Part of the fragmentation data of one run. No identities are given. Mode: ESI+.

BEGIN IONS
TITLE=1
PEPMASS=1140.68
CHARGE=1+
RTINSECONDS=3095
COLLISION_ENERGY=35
914.59 3
1010.55 5
1053.76 3
1081.63 100
1082.65 55
1083.65 22
1084.57 4
1121.69 32
1122.66 20
1123.60 7
1124.63 3
END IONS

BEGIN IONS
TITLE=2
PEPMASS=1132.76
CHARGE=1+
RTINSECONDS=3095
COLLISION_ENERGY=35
1043.35 4
1101.44 100
1102.63 6
END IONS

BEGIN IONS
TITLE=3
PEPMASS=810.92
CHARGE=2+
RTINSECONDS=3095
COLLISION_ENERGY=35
308.16 3
658.03 2
665.77 7
666.53 14
680.07 71
681.11 13
682.19 2
722.46 13
723.12 7
727.92 8
736.65 100
737.48 13
738.15 6
779.79 2
788.12 21
789.23 3
793.53 7
994.53 6
1065.64 10
1066.59 6
1164.63 16
1165.54 11
1166.56 2
1221.61 9
1222.60 6
1223.60 3
END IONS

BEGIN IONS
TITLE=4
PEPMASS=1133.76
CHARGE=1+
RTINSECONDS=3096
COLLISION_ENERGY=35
1043.37 3
1044.41 4
1083.64 2
1101.50 100
1102.51 42
END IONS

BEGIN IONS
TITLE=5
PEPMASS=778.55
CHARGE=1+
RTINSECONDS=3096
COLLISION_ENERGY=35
282.30 8
317.24 9
338.21 3
349.30 15
351.29 10
363.46 7
373.42 6
432.14 7
479.40 11
537.07 10
548.65 24
564.20 5
571.73 3
595.31 21
606.58 5
613.54 13
615.39 59
632.97 7
635.45 14
668.94 7
676.43 4
678.41 7
684.30 8
686.63 3
705.50 8
708.15 5
715.97 23
718.67 7
722.51 5
723.57 37
724.60 7
729.55 3
741.41 50
743.08 21
759.13 100
760.26 32
END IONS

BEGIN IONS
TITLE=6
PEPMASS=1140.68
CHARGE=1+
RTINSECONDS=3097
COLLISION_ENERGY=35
1010.63 5
1053.68 3
1081.58 100
1082.65 56
1083.67 26
1084.79 7
1111.65 2
1121.69 40
1122.71 21
1123.69 9
1124.79 4
END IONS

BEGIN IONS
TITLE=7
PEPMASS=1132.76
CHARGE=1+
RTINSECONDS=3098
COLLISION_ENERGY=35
1083.56 2
1101.44 100
1102.49 6
END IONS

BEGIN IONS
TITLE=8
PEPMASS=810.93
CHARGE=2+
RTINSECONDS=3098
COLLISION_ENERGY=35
308.24 8
439.22 5
456.31 6
538.17 5
657.90 5
665.98 39
666.98 9
679.84 62
680.56 81
681.63 8
722.37 14
723.15 15
727.58 22
728.49 4
729.27 7
736.41 99
737.07 100
738.03 24
764.19 3
780.52 3
788.15 32
789.13 9
792.82 6
793.66 13
794.97 6
994.54 6
995.67 5
1065.58 20
1066.54 7
1164.54 51
1165.57 28
1166.57 11
1221.54 17
1222.66 8
1223.82 4
1358.76 5
END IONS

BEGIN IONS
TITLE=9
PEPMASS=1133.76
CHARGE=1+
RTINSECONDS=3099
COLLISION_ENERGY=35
1101.47 100
1102.52 46
END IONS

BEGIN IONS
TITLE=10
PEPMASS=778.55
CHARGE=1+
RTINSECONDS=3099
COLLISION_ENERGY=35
260.30 9
281.13 26
308.51 18
309.87 18
327.55 17
337.65 9
353.40 26
357.36 11
376.50 20
406.62 13
407.70 9
441.46 22
475.92 18
499.36 12
500.33 18
505.84 15
519.49 20
547.98 47
561.40 9
595.34 28
596.05 11
599.55 13
612.24 13
615.15 56
615.82 29
616.91 11
619.25 10
637.57 13
697.49 13
710.47 12
723.51 9
730.73 10
741.61 33
759.50 100
760.30 12
761.65 28
END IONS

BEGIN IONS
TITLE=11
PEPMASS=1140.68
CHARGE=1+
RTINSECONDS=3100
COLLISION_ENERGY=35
914.64 2
1010.56 5
1011.64 3
1053.71 3
1081.67 100
1082.66 62
1083.64 22
1084.74 6
1121.71 35
1122.67 25
1123.61 9
1124.78 4
END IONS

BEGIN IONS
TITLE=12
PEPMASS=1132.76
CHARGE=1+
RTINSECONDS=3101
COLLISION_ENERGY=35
665.25 3
1043.47 5
1101.44 100
1102.29 2
END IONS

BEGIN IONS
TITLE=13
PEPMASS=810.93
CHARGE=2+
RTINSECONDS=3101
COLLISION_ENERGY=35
308.19 5
666.10 14
666.95 4
680.12 69
681.01 11
722.45 6
723.15 13
727.82 4
736.62 100
737.41 10
738.02 5
788.13 14
788.93 3
793.46 6
794.24 3
994.65 6
1065.55 6
1066.59 6
1164.57 16
1165.60 12
1166.64 5
1221.57 9
1222.72 5
END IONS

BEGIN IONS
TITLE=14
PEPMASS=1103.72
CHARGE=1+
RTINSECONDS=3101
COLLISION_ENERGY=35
339.11 5
357.27 3
391.38 3
485.40 11
486.37 11
504.32 6
505.44 2
536.36 4
607.34 9
608.56 3
632.26 6
633.43 3
647.37 22
648.43 10
649.45 2
665.37 100
666.35 34
667.43 11
745.33 3
834.47 7
835.52 3
859.34 3
860.41 4
874.65 3
891.70 7
892.48 13
893.53 8
894.43 2
988.35 3
989.63 2
1043.51 34
1044.42 13
1045.51 8
1083.73 22
1084.70 8
1085.51 7
END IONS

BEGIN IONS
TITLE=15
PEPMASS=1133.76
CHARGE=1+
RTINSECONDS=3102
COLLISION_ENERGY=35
1043.48 4
1044.36 3
1101.43 100
1102.48 54
END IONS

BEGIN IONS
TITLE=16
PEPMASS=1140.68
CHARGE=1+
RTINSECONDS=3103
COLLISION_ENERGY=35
914.58 3
1010.54 4
1011.66 3
1053.75 5
1054.80 2
1081.67 100
1082.72 60
1083.66 23
1084.73 7
1111.57 3
1121.68 38
1122.75 26
1123.80 11
END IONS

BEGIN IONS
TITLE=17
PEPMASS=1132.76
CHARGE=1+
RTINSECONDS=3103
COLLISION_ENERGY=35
665.28 4
1043.38 3
1083.71 2
1101.44 100
END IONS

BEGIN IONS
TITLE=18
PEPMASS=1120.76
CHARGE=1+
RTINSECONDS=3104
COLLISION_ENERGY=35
456.20 2
485.34 2
570.35 4
607.24 3
608.45 3
647.25 8
648.23 3
665.41 34
666.42 63
667.16 5
745.92 2
811.45 4
835.60 5
859.37 4
879.55 11
891.60 2
892.40 8
893.38 12
894.69 4
964.88 3
971.78 3
1016.82 3
1034.90 4
1043.96 7
1044.62 28
1045.53 9
1083.62 3
1084.66 26
1085.76 2
1087.47 2
1089.67 4
1092.94 4
1093.84 4
1101.66 33
1102.58 100
1103.58 4
END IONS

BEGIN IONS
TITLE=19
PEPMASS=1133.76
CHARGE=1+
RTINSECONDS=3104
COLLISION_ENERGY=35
665.45 3
1043.31 2
1101.51 100
1102.49 53
END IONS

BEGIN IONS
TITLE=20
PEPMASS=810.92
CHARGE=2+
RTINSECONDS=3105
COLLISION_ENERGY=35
308.36 3
439.34 3
538.29 7
611.45 4
657.83 4
666.13 27
667.25 5
671.41 3
680.05 100
680.97 20
681.58 6
682.32 3
722.68 25
723.68 8
728.01 7
736.34 95
737.11 88
738.01 9
787.85 14
788.61 16
789.52 9
792.85 5
793.51 16
994.35 3
995.50 3
1065.48 14
1066.53 7
1067.46 3
1136.67 4
1164.61 25
1165.57 18
1166.55 5
1221.65 14
1222.77 9
1223.74 4
1224.64 3
END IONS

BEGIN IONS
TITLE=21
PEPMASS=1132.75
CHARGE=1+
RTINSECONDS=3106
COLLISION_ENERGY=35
665.25 4
892.30 2
1043.56 5
1101.46 100
1102.53 4
END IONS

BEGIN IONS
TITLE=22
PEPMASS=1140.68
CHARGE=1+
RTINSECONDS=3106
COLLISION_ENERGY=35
1010.52 5
1011.80 2
1053.68 3
1054.69 3
1081.64 100
1082.67 58
1083.69 25
1084.77 5
1121.69 37
1122.69 19
1123.71 11
1124.67 2
END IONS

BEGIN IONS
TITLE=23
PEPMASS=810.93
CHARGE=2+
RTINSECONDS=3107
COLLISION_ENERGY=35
555.36 2
666.01 26
666.88 4
667.51 5
680.02 47
680.99 14
681.75 2
722.75 15
723.76 3
727.70 6
728.57 5
736.62 100
737.56 20
738.51 3
787.99 15
788.93 6
793.21 8
794.13 3
994.51 2
1065.65 7
1066.60 3
1164.64 18
1165.71 12
1166.64 3
1221.62 7
1222.61 7
1223.68 2
END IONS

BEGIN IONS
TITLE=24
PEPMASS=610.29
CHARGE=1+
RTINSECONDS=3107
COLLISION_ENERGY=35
174.23 2
195.18 17
196.18 3
224.19 3
236.25 10
336.25 2
348.35 2
353.21 2
365.36 13
366.28 4
368.30 9
369.38 2
381.29 2
395.45 4
396.56 11
397.28 100
398.27 27
399.45 3
434.28 3
436.22 12
437.25 4
448.23 100
449.29 24
450.41 5
548.56 3
577.31 24
578.30 9
579.30 2
591.39 4
592.24 6
593.27 2
END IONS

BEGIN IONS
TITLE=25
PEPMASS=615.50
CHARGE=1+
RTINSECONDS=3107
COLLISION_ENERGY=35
203.22 4
248.25 5
261.06 7
297.55 5
309.47 4
317.47 4
319.39 4
329.25 4
335.33 5
337.41 13
343.42 7
351.42 4
367.45 5
407.14 6
435.51 6
449.54 5
453.35 4
477.13 4
485.32 4
489.48 4
491.41 4
503.50 12
505.52 13
513.56 4
517.61 5
519.41 4
523.56 30
524.51 12
531.69 9
532.62 5
541.64 22
557.48 9
558.36 5
573.61 4
597.55 100
598.58 27
END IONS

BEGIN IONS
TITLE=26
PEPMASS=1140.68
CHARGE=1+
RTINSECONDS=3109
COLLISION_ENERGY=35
1010.63 5
1053.76 3
1081.57 100
1082.65 64
1083.70 27
1084.77 5
1111.74 3
1121.69 42
1122.67 25
1123.69 10
1124.66 3
END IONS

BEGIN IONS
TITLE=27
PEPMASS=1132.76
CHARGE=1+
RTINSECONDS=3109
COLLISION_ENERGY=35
665.33 5
1043.62 4
1101.40 100
1102.57 5
END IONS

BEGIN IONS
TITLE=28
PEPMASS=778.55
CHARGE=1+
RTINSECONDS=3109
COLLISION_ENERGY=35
335.55 8
337.43 14
341.15 8
362.54 21
369.34 9
397.66 11
405.52 27
483.53 21
494.50 11
500.51 47
501.78 9
503.47 24
516.47 13
584.76 10
594.20 19
598.35 22
601.14 9
614.51 18
615.58 100
616.30 34
635.25 11
683.77 19
692.61 11
695.33 14
700.35 22
705.60 21
706.24 12
706.99 9
711.18 21
723.78 32
741.57 87
742.66 27
743.49 11
759.23 95
759.84 19
760.62 16
END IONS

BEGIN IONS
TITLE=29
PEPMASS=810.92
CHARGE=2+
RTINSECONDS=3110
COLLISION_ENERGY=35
308.21 5
309.21 3
364.52 4
439.13 3
456.40 6
666.08 31
667.05 4
679.99 86
681.02 19
682.31 3
714.27 4
722.66 30
723.76 6
727.80 10
728.81 4
736.35 85
737.11 100
738.00 10
781.16 4
787.94 8
788.60 27
789.41 3
793.15 15
794.40 4
994.36 7
995.54 4
1065.55 14
1066.44 14
1067.56 2
1164.58 27
1165.69 19
1166.63 10
1221.70 21
1223.00 5
1223.82 2
1358.86 4
END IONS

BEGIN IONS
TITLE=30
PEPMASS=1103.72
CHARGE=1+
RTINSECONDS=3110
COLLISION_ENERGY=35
339.32 8
340.25 2
367.16 2
372.27 2
485.28 15
486.27 16
487.30 3
504.39 6
536.47 4
607.42 10
608.34 5
619.59 2
632.21 2
633.32 2
647.38 21
648.30 10
649.39 2
665.32 100
666.39 40
667.43 6
745.31 4
746.40 3
834.47 4
859.57 4
874.62 2
891.41 3
892.42 13
893.48 6
970.61 3
988.77 3
1043.48 35
1044.46 17
1045.48 6
1083.64 16
1084.68 15
1085.71 5
END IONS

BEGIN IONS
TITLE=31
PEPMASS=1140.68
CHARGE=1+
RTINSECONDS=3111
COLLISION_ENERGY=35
879.66 3
1010.63 4
1011.59 2
1053.63 5
1081.69 100
1082.66 44
1083.66 24
1084.69 5
1111.82 3
1112.70 3
1121.67 41
1122.67 20
1123.73 8
END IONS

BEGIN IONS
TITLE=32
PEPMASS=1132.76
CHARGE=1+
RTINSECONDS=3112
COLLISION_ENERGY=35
665.48 3
1043.52 2
1083.60 2
1101.49 100
1102.37 3
END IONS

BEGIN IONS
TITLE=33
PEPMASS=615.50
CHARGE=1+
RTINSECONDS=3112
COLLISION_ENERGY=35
241.36 7
287.38 5
317.37 8
335.38 8
337.42 16
339.44 8
343.42 5
347.37 6
349.41 11
357.38 5
369.42 9
371.44 9
375.20 5
385.56 10
399.41 8
417.72 8
439.46 6
449.28 6
457.43 5
459.39 5
475.57 8
477.48 8
503.45 7
505.47 16
517.38 12
523.52 36
524.63 11
531.57 8
534.48 5
541.49 27
545.45 6
559.09 9
579.50 10
580.78 6
597.47 100
598.50 35
END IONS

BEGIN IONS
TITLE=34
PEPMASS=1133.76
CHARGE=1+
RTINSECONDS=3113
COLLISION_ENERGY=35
665.91 2
1043.54 3
1044.55 2
1101.50 100
1102.50 55
END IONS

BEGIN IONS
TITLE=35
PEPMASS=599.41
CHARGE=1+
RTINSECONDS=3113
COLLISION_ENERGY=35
179.06 13
181.19 12
207.29 18
209.33 13
221.24 100
222.37 18
223.28 17
233.22 15
235.25 16
247.25 12
251.39 16
260.21 13
263.27 23
281.34 18
287.37 15
299.14 66
311.26 17
315.04 19
317.35 14
325.29 19
335.30 13
339.31 15
347.14 12
377.52 12
387.30 48
391.36 39
413.24 20
419.48 29
431.45 44
479.26 12
507.23 44
523.44 15
543.48 38
563.59 14
581.43 64
582.47 24
END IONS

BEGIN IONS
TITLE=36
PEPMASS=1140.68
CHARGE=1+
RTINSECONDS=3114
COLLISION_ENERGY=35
915.65 2
1010.55 3
1011.53 3
1053.78 4
1081.63 100
1082.63 55
1083.60 24
1084.63 5
1121.65 30
1122.62 21
1123.74 8
1124.70 3
END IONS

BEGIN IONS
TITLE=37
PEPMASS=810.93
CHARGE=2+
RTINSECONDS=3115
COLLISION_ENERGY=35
308.35 4
666.12 20
667.03 4
671.67 3
679.24 2
680.09 57
681.15 9
722.39 10
723.20 9
727.83 6
728.64 3
736.65 100
737.63 23
788.13 17
789.19 4
793.18 10
794.03 6
994.65 6
995.50 3
1065.51 6
1066.54 4
1164.59 19
1165.62 13
1166.64 4
1221.63 9
1222.64 7
END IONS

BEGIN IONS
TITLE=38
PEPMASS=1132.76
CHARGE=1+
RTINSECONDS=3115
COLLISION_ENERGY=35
1043.24 2
1101.44 100
1102.57 4
END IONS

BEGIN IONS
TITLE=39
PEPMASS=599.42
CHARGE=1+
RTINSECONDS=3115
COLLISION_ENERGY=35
179.13 7
181.15 9
203.39 7
207.19 10
209.32 10
221.12 100
222.30 10
223.17 13
233.21 7
235.37 9
247.26 17
249.28 7
251.40 7
273.34 8
275.35 13
287.24 16
289.38 8
299.38 24
317.21 7
365.41 10
375.17 7
377.30 8
387.26 13
391.62 22
401.25 7
413.37 16
419.35 19
420.39 8
431.43 18
432.52 8
507.35 22
541.39 9
543.45 13
563.30 8
581.38 44
582.39 11
END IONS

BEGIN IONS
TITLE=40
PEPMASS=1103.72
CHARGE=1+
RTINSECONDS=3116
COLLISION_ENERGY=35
339.27 6
357.18 2
372.27 2
485.39 15
486.34 14
487.35 4
504.32 3
514.46 3
536.28 3
607.46 6
608.40 4
632.29 5
633.40 3
647.39 21
648.37 6
649.40 3
665.34 100
666.35 37
667.35 11
745.37 5
746.43 3
834.49 4
859.40 4
876.63 4
891.46 4
892.51 16
893.55 4
989.67 2
1043.51 34
1044.53 22
1045.52 6
1083.66 20
1084.65 14
1085.77 8
1086.64 3
END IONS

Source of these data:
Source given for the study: Glycine max
Acquired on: LTQ-FT (Thermo Fisher Scientific)
This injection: tissue: green seed; organism: Glycine max; cultivar: Kamogawashichiri
Title: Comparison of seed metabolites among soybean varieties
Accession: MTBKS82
